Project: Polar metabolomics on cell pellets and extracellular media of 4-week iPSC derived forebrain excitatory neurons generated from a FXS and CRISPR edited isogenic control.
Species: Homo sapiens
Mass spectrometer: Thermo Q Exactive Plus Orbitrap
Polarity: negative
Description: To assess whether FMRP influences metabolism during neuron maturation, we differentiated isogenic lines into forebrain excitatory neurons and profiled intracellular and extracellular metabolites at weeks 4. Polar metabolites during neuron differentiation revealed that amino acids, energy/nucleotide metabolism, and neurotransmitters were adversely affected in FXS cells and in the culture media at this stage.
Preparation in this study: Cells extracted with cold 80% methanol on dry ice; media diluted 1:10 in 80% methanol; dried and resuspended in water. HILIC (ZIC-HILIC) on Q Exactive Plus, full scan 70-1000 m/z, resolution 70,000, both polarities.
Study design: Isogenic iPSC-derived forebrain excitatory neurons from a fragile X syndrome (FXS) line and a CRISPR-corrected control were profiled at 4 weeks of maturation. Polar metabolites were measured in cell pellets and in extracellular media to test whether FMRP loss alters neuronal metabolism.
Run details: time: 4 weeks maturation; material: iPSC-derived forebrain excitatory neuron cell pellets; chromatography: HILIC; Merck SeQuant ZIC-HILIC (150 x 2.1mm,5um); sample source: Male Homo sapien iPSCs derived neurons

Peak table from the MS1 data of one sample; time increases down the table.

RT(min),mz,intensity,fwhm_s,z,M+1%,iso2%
4.80,210.931,6.2e4,16,-,-,-
4.80,141.091,6.1e4,33,-,-,-
4.83,110.071,1.8e5,7,-,-,-
4.83,232.925,1.8e5,18,-,-,-
4.83,391.126,1.5e5,17,-,-,-
4.83,199.037,1.3e5,21,-,-,-
4.83,162.055,1.2e5,27,-,-,-
4.83,96.968,9.8e4,85,-,-,-
4.83,139.006,8.0e4,30,-,-,-
4.83,176.071,7.5e4,61,-,-,-
4.83,126.904,7.1e4,149,-,-,-
4.83,364.034,5.7e4,13,-,-,-
4.85,164.065,4.3e5,13,-,-,-
4.85,164.092,9.3e4,10,-,-,-
4.85,170.081,7.3e4,21,-,-,-
4.85,235.953,5.6e4,19,-,-,-
4.85,251.096,5.5e4,21,-,-,-
4.88,136.990,9.5e4,37,-,-,-
4.88,251.071,8.8e4,24,-,-,-
4.88,123.901,6.4e4,10,-,-,-
4.88,438.080,7.9e4,17,1,12,-
4.88,383.134,7.9e4,10,1,17,-
4.90,424.153,1.9e5,10,1,24,-
4.90,192.066,1.1e5,27,-,-,-
4.92,116.034,2.0e5,33,-,-,-
4.92,226.083,9.5e4,19,-,-,-
4.92,185.111,7.0e4,174,-,-,-
4.92,132.019,6.7e4,14,-,-,-
4.95,91.039,2.6e5,33,-,-,-
4.95,196.062,2.0e5,26,-,-,-
4.95,413.053,6.2e4,11,-,-,-
4.95,213.077,6.1e4,21,-,-,-
4.95,211.134,5.7e4,31,-,-,-
4.95,489.035,9.9e4,11,1,28,14
4.97,115.029,8.4e4,9,-,-,-
4.97,200.057,7.8e4,13,-,-,-
4.97,180.077,7.0e4,10,-,-,-
4.97,177.041,6.1e4,11,-,-,-
4.97,92.032,5.7e4,6,-,-,-
4.99,218.054,1.5e5,17,-,-,-
4.99,299.066,1.3e5,10,-,-,-
5.00,456.154,2.0e5,11,1,22,-
5.02,81.044,4.1e5,11,-,-,-
5.02,205.073,8.8e4,7,-,-,-
5.02,146.054,7.7e4,14,-,-,-
5.02,519.155,6.8e4,10,1,16,-
5.02,117.045,6.6e4,10,-,-,-
5.02,137.071,5.6e4,14,-,-,-
5.02,393.153,2.1e5,10,1,16,-
5.04,90.026,2.4e5,30,-,-,-
5.04,71.012,1.0e5,196,-,-,-
5.07,419.043,7.8e4,19,1,25,-
5.09,322.069,1.2e5,11,-,-,-
5.11,117.055,9.7e4,30,-,-,-
5.14,196.063,2.4e5,14,-,-,-
5.14,196.080,1.6e5,10,-,-,-
5.14,225.089,1.4e5,4,-,-,-
5.14,230.104,1.1e5,6,-,-,-
5.14,147.030,9.8e4,4,-,-,-
5.14,146.965,9.6e4,13,-,-,-
5.14,89.013,8.9e4,9,-,-,-
5.14,199.062,8.3e4,6,-,-,-
5.14,142.040,7.5e4,17,-,-,-
5.14,243.100,7.1e4,4,-,-,-
5.14,229.084,6.9e4,5,-,-,-
5.14,148.062,6.4e4,10,-,-,-
5.14,205.073,6.1e4,6,-,-,-
5.14,182.046,6.1e4,7,-,-,-
5.14,107.060,6.0e4,19,-,-,-
5.14,149.035,5.9e4,7,-,-,-
5.16,217.083,1.7e5,34,-,-,-
5.16,757.254,8.6e4,24,-,-,-
5.16,250.145,5.6e4,4,-,-,-
5.16,113.060,5.5e4,40,-,-,-
5.19,79.955,4.4e5,11,-,-,-
5.19,209.948,7.8e4,10,-,-,-
5.19,126.055,6.8e4,38,-,-,-
5.19,237.063,8.1e4,6,-,-,-
5.21,237.207,1.6e5,6,-,-,-
5.21,237.054,1.1e5,4,-,-,-
5.21,122.032,5.8e4,33,-,-,-
5.23,259.068,3.4e5,12,-,-,-
5.23,103.039,3.0e5,37,-,-,-
5.23,236.973,1.8e5,7,-,-,-
5.23,735.270,7.4e4,19,-,-,-
5.26,196.085,1.1e5,7,-,-,-
5.28,80.964,3.9e5,13,-,-,-
5.28,237.068,2.8e5,4,-,-,-
5.28,196.160,7.4e4,20,-,-,-
5.28,237.057,7.1e4,5,-,-,-
5.30,175.062,4.6e5,7,-,-,-
5.30,107.024,4.1e5,7,-,-,-
5.30,172.062,3.2e5,6,-,-,-
5.30,134.071,3.2e5,17,-,-,-
5.30,187.062,3.0e5,7,-,-,-
5.30,160.051,2.8e5,7,-,-,-
5.30,93.008,2.7e5,7,-,-,-
5.30,173.046,2.4e5,7,-,-,-
5.30,116.024,2.3e5,6,-,-,-
5.30,213.089,2.3e5,6,-,-,-
